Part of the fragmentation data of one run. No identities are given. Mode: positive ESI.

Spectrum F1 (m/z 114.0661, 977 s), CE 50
114.066:100 44.049:96

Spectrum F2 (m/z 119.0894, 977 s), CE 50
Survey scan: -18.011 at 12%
102.091:100 94.374:74 73.084:97 63.933:70 43.646:80

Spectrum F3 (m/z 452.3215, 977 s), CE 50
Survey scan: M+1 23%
350.975:20 228.417:100 148.359:21 105.692:20 95.364:18 92.305:18 68.094:17 61.048:21

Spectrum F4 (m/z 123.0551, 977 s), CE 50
123.055:100 110.142:27 100.598:25 100.303:23 80.049:45 61.761:27 57.143:27 56.760:33

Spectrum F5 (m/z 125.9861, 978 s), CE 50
98.452:46 84.960:100 71.462:49 53.121:52 48.274:49 47.916:46 42.642:49

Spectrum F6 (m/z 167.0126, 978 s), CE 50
151.409:31 121.084:100 119.244:28 109.938:30 102.415:34 84.357:32 44.085:31

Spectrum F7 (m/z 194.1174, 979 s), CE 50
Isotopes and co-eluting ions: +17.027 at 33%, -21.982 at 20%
194.117:36 135.044:100 107.049:38 58.065:33

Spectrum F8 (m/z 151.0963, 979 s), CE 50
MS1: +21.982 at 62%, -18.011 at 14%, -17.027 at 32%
143.468:85 128.387:77 58.875:98 58.601:100 48.145:82 41.812:75

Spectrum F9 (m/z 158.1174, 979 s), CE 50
103.435:100

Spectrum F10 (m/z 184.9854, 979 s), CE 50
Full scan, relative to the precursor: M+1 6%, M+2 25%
160.801:87 156.118:79 104.052:80 101.120:78 90.892:100 66.946:86

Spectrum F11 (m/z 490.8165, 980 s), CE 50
397.204:28 228.430:100 228.400:64 129.858:31 129.161:32

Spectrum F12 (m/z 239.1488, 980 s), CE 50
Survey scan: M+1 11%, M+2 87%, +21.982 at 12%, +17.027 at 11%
228.418:100 78.106:11 62.444:12

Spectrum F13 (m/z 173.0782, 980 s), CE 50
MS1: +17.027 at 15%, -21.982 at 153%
170.544:87 130.086:78 107.201:100 105.992:83 62.929:90 53.555:87 42.727:85

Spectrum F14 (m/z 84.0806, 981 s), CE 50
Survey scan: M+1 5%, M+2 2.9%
84.081:100 56.049:19

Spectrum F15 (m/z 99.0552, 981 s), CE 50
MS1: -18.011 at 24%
99.056:100 82.357:82 78.756:93

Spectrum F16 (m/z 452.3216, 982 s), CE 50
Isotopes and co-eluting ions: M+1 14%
191.227:85 171.966:92 155.070:100 99.922:88 97.929:71

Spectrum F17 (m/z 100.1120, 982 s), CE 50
83.129:37 61.528:50 56.049:100 50.724:41 50.242:42 41.530:45

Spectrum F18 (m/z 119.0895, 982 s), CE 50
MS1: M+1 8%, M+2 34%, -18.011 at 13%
119.090:94 104.563:80 97.857:87 94.774:100 94.221:77 94.176:74 73.084:78 56.719:90

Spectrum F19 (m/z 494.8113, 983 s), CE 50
228.422:100 196.759:25 87.739:25 83.698:31 64.567:27 56.123:27 54.815:27

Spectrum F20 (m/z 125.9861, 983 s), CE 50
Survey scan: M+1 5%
105.799:53 94.724:61 91.799:52 84.960:100 78.401:53 77.619:54 68.543:65

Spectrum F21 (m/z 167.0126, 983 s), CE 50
139.124:31 121.085:100 82.555:26

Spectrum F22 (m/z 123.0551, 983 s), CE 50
123.055:100 80.049:32 64.082:26 50.857:24 43.702:24 40.845:30 40.519:26

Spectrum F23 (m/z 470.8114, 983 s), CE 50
237.096:82 202.036:99 191.979:100 58.022:87

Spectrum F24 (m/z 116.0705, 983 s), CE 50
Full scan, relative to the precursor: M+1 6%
116.071:23 70.065:100

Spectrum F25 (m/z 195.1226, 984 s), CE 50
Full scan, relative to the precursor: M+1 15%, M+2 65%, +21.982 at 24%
160.744:100 139.531:92 79.039:93 69.867:88 46.883:84 45.033:99

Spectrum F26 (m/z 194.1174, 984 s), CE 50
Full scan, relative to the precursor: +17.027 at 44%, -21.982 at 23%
194.117:38 135.044:100 133.886:22 58.065:31

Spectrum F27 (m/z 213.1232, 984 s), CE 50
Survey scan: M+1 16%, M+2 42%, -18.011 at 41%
110.879:100

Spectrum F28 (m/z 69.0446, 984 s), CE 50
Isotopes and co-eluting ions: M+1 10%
69.045:100 53.993:10

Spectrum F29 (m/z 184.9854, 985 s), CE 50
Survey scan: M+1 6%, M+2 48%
95.688:86 50.558:100 48.643:86

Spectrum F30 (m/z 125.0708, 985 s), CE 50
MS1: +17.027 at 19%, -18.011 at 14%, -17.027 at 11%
125.071:100 96.108:24

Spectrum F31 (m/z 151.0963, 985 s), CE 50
147.778:90 98.560:82 87.437:82 76.312:82 52.594:100 43.586:78

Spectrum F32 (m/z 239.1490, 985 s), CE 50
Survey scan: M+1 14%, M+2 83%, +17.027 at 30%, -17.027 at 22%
228.417:100 200.538:16 134.449:12 94.547:14 85.893:12 69.482:13 68.970:13 50.837:13 50.142:14

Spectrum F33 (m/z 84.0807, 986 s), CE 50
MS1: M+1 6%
84.081:100 56.050:27

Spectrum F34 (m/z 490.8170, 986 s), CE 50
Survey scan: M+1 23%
449.480:29 405.102:25 228.427:100 143.115:30 94.543:30 93.562:26 58.585:24

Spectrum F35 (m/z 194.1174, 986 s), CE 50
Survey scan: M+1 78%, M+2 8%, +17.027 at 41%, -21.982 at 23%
191.424:49 128.675:47 90.911:44 84.469:48 83.502:54 77.846:51 48.351:46 45.034:100

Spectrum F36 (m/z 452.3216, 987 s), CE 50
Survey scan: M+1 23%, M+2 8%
420.160:16 362.653:15 228.426:100 185.882:16 122.333:15 96.282:14 69.375:14

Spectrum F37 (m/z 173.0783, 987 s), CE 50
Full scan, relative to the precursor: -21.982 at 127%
160.800:96 140.234:87 102.588:85 54.146:87 41.402:95 40.742:100

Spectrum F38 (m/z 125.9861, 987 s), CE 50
120.838:56 90.903:50 84.960:100

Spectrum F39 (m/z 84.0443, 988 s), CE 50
84.044:100 56.050:73

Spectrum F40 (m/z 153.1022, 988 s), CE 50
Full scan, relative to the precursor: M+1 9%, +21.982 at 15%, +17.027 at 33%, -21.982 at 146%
153.102:100 149.865:78 83.016:93 46.865:88 41.826:74 41.655:92

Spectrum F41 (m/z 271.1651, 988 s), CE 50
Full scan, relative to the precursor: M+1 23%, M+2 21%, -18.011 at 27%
228.427:100 228.398:75 210.121:41 147.824:44 140.743:44 93.167:41 85.724:40 83.467:48 63.261:41 60.579:39

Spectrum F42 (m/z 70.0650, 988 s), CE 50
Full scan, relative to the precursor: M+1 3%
70.065:100 43.054:1

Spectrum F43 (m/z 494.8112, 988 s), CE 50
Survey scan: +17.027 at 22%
228.412:100 195.599:34 78.790:35 62.429:41 59.887:34

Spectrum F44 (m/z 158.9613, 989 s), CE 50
129.195:77 117.625:79 108.004:83 90.478:96 76.988:81 69.213:100 68.616:91 61.415:79 60.693:80 59.061:86

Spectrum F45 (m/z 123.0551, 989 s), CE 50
123.055:100 95.032:19 74.116:21 51.572:21 40.626:24

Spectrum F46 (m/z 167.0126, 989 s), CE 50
139.123:65 121.084:100 95.891:43 92.917:44

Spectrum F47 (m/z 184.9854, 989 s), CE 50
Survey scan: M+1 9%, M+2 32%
137.807:89 101.185:100 58.423:83 58.079:95 58.048:98 48.974:87 45.559:79

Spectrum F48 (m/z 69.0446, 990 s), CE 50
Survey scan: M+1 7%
69.045:100

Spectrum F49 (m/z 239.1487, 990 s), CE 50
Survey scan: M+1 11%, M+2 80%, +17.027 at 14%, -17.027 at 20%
228.418:100 128.107:15 106.502:15 97.867:16 84.793:17 57.171:15

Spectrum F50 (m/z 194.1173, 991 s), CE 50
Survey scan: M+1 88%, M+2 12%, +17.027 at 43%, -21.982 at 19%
135.044:100 116.732:18 107.049:36 95.343:20

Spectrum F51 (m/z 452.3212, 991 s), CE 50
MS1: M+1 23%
357.598:51 246.861:47 228.427:100 228.402:52 208.829:45 149.696:45 146.460:49

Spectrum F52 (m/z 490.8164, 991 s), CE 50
460.963:32 350.821:36 228.424:100 67.989:30 57.216:34

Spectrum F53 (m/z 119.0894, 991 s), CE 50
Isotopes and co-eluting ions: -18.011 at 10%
119.090:100 99.671:80 84.529:84 80.384:79 73.230:83 40.567:91

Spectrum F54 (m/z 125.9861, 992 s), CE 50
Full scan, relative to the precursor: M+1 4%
72.912:100 50.332:89

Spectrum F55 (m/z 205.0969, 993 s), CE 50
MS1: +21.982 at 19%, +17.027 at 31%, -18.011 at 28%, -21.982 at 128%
112.510:96 86.414:90 70.132:89 53.356:100 51.552:96

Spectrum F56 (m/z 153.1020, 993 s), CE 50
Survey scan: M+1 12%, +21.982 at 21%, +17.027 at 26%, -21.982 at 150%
153.102:100 133.346:71 109.634:87 97.125:65 94.904:72 67.727:79 67.253:71 62.209:65 61.099:70

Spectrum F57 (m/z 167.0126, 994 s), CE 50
121.084:100 53.600:36 51.664:33 45.057:39

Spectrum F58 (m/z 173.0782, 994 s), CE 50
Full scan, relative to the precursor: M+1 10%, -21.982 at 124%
168.112:86 146.067:100 115.771:100 60.867:87

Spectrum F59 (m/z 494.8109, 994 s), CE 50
228.432:81 228.409:100 111.047:59 79.171:56 74.351:62 67.963:62

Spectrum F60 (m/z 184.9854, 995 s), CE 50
100.559:86 76.877:99 73.504:96 58.618:86 58.612:92 48.776:88 48.118:100 41.907:88

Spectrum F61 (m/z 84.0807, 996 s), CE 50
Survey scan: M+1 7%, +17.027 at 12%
84.081:100 56.049:21

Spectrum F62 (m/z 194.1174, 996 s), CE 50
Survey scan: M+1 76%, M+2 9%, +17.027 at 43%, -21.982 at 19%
194.117:39 135.044:100 107.049:35 63.923:20 58.065:27

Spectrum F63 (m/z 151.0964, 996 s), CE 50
52.782:81 42.370:100 41.462:83 40.762:84

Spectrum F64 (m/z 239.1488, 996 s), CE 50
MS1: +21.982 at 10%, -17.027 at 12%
228.418:100 170.797:23 151.682:28 147.454:26 92.022:21 69.370:23

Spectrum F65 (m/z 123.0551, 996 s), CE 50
123.055:100 112.901:26 93.367:26 73.444:34 69.699:27 69.117:29 61.836:27 45.319:27 41.454:29

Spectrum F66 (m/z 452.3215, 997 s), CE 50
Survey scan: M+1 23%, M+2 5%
228.423:100 113.458:72 70.868:70 53.461:86 50.578:67

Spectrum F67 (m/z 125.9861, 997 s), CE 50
120.023:70 114.104:82 84.959:100 62.062:71

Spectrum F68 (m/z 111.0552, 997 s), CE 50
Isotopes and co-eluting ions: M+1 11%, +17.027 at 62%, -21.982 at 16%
111.092:100 111.055:89

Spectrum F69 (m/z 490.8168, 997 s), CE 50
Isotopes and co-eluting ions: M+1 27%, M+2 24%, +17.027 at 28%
315.519:47 228.420:100 126.712:42 101.691:44 81.010:49 57.572:44

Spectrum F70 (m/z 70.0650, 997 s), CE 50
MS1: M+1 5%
70.065:100 41.886:1

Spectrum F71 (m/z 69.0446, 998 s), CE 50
69.045:100 53.670:13 42.539:11

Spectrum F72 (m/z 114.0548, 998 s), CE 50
74.102:43 68.049:49 47.934:34 44.967:33 44.049:100

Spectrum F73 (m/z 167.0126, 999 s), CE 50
139.123:45 121.084:100 104.057:36 102.027:34 80.991:32 61.992:32

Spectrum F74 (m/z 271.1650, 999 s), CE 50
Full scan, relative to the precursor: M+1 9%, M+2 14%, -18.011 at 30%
228.423:100 114.501:19 72.828:18 70.108:17 70.066:26 61.796:18 52.781:21

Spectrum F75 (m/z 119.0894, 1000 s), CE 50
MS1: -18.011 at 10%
84.217:100

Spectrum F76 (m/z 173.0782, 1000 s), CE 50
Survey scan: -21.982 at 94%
149.453:98 72.634:91 71.630:91 53.248:93 45.063:100

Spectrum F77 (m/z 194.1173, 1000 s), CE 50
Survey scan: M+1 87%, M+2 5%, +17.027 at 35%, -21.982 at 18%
194.118:27 173.923:22 135.044:100 107.049:27 58.065:43

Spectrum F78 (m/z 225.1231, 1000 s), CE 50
225.126:58 210.121:33 168.069:50 162.966:28 86.096:73 84.044:79 83.101:34 58.065:100

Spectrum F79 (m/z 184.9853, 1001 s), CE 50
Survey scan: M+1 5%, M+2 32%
156.353:95 97.594:99 52.540:100

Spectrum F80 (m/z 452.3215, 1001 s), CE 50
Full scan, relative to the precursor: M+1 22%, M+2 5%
228.433:70 228.405:100 209.949:34 155.069:51 131.658:36 88.666:28 53.003:37

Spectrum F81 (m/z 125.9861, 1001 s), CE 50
84.959:100 66.627:74 58.382:76 48.097:68

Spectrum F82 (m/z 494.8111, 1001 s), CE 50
396.859:94 287.095:90 230.794:94 182.934:92 160.100:100 91.939:95 85.027:100

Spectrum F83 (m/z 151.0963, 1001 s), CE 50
144.939:98 138.801:81 53.465:100 51.965:88

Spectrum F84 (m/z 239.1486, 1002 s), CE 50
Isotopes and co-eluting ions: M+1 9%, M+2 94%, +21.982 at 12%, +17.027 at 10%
228.428:100 228.405:81 72.148:71 51.933:67

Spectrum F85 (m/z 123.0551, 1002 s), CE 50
123.055:100 97.415:18 80.050:29 58.988:18 45.514:18

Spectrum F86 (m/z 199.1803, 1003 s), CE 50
159.390:83 129.895:89 112.686:100 78.961:83 65.521:84 60.165:80

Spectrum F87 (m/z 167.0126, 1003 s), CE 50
142.195:48 139.124:59 121.084:100 110.482:34 58.325:37 57.612:37

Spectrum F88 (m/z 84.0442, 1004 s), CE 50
84.044:100 56.050:62

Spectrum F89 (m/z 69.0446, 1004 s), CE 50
69.045:100 57.433:11 53.174:11 51.564:11 49.855:12 49.604:13

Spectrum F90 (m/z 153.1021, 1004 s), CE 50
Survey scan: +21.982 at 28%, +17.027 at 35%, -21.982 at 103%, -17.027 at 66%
153.102:100 60.699:59 52.685:68 50.903:56 48.325:55

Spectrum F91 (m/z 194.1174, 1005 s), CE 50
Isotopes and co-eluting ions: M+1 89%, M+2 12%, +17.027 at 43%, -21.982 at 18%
194.117:47 135.043:100 107.049:26 58.065:40 43.942:28

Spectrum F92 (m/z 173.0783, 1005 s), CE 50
150.974:93 77.057:92 54.689:100 47.811:90 46.028:91

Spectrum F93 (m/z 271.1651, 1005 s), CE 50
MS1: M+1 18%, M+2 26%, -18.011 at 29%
244.509:33 228.427:100 92.782:36 54.351:36

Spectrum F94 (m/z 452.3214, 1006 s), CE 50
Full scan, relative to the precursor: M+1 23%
228.410:100 143.030:28 113.568:23 70.369:20

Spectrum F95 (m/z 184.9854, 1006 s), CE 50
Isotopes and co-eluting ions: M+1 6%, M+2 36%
149.070:100 80.041:85 67.012:87 50.156:88 49.342:84

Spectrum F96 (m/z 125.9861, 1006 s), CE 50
84.959:100 69.088:75 57.142:67 48.093:70 45.362:66 41.453:73

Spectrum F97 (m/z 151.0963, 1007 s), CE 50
112.191:88 88.904:96 83.819:100 74.288:92 47.836:98

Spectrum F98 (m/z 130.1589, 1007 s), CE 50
130.159:27 84.081:93 84.044:100 71.054:9 41.038:9

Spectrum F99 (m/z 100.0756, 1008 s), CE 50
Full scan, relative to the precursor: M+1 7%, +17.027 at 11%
100.076:100 56.049:17

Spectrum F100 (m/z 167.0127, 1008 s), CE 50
145.189:32 121.084:100 84.960:46 43.924:33

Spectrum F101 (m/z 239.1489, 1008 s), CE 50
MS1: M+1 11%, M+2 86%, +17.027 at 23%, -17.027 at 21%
228.411:100 158.442:37 78.628:29 78.293:36 67.773:33 63.894:28 62.336:32 51.841:32

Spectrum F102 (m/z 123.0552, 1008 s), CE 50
123.055:100 80.049:30 62.172:28 45.320:24

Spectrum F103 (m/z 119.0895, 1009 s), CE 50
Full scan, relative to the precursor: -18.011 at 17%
92.189:91 86.806:92 75.050:100 73.084:92 70.690:91 54.449:92 51.465:91 51.081:96 46.121:100 42.333:92

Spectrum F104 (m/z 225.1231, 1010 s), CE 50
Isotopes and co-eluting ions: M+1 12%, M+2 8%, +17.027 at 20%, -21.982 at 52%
225.127:51 211.108:33 168.068:64 89.004:30 86.097:42 84.045:100 58.065:73

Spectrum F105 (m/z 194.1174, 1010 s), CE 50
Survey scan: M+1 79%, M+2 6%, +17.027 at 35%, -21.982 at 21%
194.117:59 135.044:100 107.049:42 77.108:29 58.065:38 57.009:28

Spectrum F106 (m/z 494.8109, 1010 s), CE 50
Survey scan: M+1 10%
228.435:67 228.404:100 191.799:27 134.819:26

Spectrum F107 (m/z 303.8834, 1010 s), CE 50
212.238:21 137.932:4 91.054:100 58.065:29

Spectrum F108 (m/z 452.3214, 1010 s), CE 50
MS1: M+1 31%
228.428:100 160.478:29 89.060:45 79.022:28 51.663:24

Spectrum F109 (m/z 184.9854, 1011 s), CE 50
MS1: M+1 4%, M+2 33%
149.062:92 133.065:88 129.514:80 93.741:79 92.841:93 73.363:78 66.662:100 57.319:76 57.107:92 42.316:83

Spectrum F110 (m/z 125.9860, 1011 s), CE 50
75.566:92 64.785:93 53.731:87 46.954:87 44.310:100

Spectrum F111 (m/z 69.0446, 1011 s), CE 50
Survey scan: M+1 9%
69.045:100 61.605:12 53.456:11 47.499:11

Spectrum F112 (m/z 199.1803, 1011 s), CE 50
181.975:83 119.667:78 116.643:87 74.097:100

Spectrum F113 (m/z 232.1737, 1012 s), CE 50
228.419:100 220.189:34 90.575:38 73.251:40

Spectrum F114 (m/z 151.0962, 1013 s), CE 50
95.145:100 84.392:74 75.231:72 74.155:67 56.415:63 49.983:71 47.096:67 45.034:87 42.410:72

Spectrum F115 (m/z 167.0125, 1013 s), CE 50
139.122:47 121.084:100 71.987:35 57.526:28 42.665:28

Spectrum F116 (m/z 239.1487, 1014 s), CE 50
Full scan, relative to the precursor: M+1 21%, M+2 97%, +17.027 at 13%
229.519:32 228.410:100 139.081:29 131.535:34 73.973:30

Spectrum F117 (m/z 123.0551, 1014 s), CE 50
123.055:100 111.569:21 108.402:25 80.050:26 70.428:22 60.136:22

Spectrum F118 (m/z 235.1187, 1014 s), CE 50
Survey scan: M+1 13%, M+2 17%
235.117:100 110.071:67 62.063:42 58.986:43

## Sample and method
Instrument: Thermo Orbitrap Exploris 240
Run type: blank
Sample: material: Bacterial cells
Dataset: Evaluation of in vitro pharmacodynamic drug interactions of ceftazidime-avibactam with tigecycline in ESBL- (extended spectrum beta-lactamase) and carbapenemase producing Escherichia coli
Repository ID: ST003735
